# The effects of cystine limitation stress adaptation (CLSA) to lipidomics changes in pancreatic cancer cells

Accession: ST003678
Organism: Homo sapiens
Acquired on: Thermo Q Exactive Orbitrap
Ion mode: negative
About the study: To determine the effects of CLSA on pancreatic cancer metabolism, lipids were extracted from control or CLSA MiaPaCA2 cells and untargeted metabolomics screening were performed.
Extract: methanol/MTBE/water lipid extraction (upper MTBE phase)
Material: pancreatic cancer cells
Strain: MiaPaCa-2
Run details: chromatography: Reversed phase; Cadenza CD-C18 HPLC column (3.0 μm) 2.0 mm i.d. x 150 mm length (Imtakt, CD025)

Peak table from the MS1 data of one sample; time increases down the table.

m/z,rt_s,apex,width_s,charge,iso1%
367.0042,1691,5.9e4,27,-,-
1121.9261,1691,5.6e4,12,-,-
288.9756,1691,5.6e4,25,-,-
979.8045,1693,8.9e4,13,1,71
953.7894,1695,2.0e5,10,1,65
915.7714,1695,8.4e4,9,1,61
714.5068,1695,5.5e4,9,-,-
1095.9116,1697,1.7e5,9,1,70
955.8044,1704,1.2e5,18,1,58
287.0326,1704,5.4e4,57,-,-
351.0456,1704,5.4e4,148,-,-
186.1143,1707,6.9e4,240,-,-
981.8202,1712,8.6e4,10,1,63
943.8052,1714,1.2e5,7,1,64
1123.9427,1714,1.1e5,9,1,68
851.7418,1715,2.1e5,7,-,-
917.7876,1717,2.3e5,8,1,67
948.5882,1717,1.3e5,7,1,54
891.7727,1719,1.0e5,7,1,70
203.0345,1719,6.5e4,37,-,-
1097.9272,1720,1.3e5,11,1,83
157.0126,1720,6.4e4,104,-,-
178.9786,1720,5.2e4,125,-,-
957.8207,1723,2.0e5,11,1,74
931.8028,1725,5.4e5,12,1,64
213.0387,1725,2.3e5,82,-,-
227.0542,1725,1.1e5,23,-,-
319.0392,1725,7.6e4,40,-,-
154.9971,1725,6.4e4,76,-,-
191.0145,1725,5.9e4,205,-,-
142.9971,1725,5.6e4,123,-,-
569.0252,1725,4.7e4,49,-,-
209.9275,1725,4.7e4,66,-,-
154.9752,1728,6.8e4,87,-,-
200.1300,1728,6.3e4,163,-,-
242.1767,1730,9.1e4,250,-,-
889.7933,1734,1.2e5,9,-,-
945.8209,1734,8.4e4,9,-,-
985.8511,1739,1.2e5,7,-,-
919.8030,1739,9.1e4,9,-,-
426.9243,1739,5.8e4,38,-,-
212.9799,1746,1.0e5,105,-,-
241.0335,1746,8.4e4,91,-,-
144.0676,1746,7.9e4,397,-,-
222.9841,1746,5.0e4,137,-,-
1013.8818,1756,1.3e5,9,1,72
356.9995,1756,4.7e4,233,-,-
987.8666,1761,1.1e5,9,1,80
994.9444,1761,8.7e4,171,-,-
389.0059,1761,5.0e4,202,-,-
271.0213,1761,4.8e4,171,-,-
479.0341,1761,4.8e4,133,-,-
303.0077,1765,6.2e4,81,-,-
283.2645,1765,5.0e4,231,-,-
365.0247,1768,5.1e4,164,-,-
229.9698,1770,7.1e4,126,-,-
200.9988,1770,5.8e4,162,-,-
565.0502,1770,5.3e4,43,-,-
224.9999,1773,5.5e4,125,-,-
197.9639,1791,2.9e5,145,-,-
230.0289,1791,7.5e4,56,-,-
233.0046,1791,5.9e4,49,-,-
190.9292,1791,5.9e4,14,-,-
505.0110,1791,5.0e4,156,-,-
1044.9368,1796,8.8e4,16,-,-
190.9292,1807,5.6e4,43,-,-
469.9140,1817,5.0e4,12,-,-
426.9243,1826,6.1e4,35,-,-
804.5811,1843,6.8e4,109,-,-
371.0153,1850,6.3e4,152,-,-
238.9321,1853,2.1e5,151,-,-
805.5848,1855,5.4e4,28,-,-
199.1095,1858,6.3e4,66,-,-
322.8935,1860,5.1e4,78,-,-
240.9292,1862,7.1e4,112,-,-
190.9292,1862,6.0e4,21,-,-
243.9533,1865,7.1e4,59,-,-
323.9098,1865,6.4e4,67,-,-
409.3119,1869,8.3e4,89,-,-
165.1042,1874,7.7e4,154,-,-
153.1043,1874,7.6e4,133,-,-
151.0886,1876,1.3e5,159,-,-
264.9915,1876,7.1e4,152,-,-
458.8686,1876,6.7e4,56,-,-
830.5966,1876,5.4e4,73,-,-
170.9451,1876,5.4e4,88,-,-
332.2811,1879,6.3e4,76,-,-
481.4268,1879,5.7e4,78,-,-
259.9362,1881,1.5e5,112,-,-
376.9041,1881,7.4e4,83,-,-
296.9983,1881,5.3e4,113,-,-
445.2088,1881,5.2e4,69,-,-
243.1968,1884,7.4e4,225,-,-
581.5279,1884,6.1e4,81,-,-
195.0670,1884,4.7e4,38,-,-
374.9072,1886,2.4e5,108,-,-
308.9165,1886,1.1e5,111,-,-
390.8812,1886,5.7e4,74,-,-
594.8446,1886,5.3e4,27,-,-
215.1658,1886,5.1e4,124,-,-
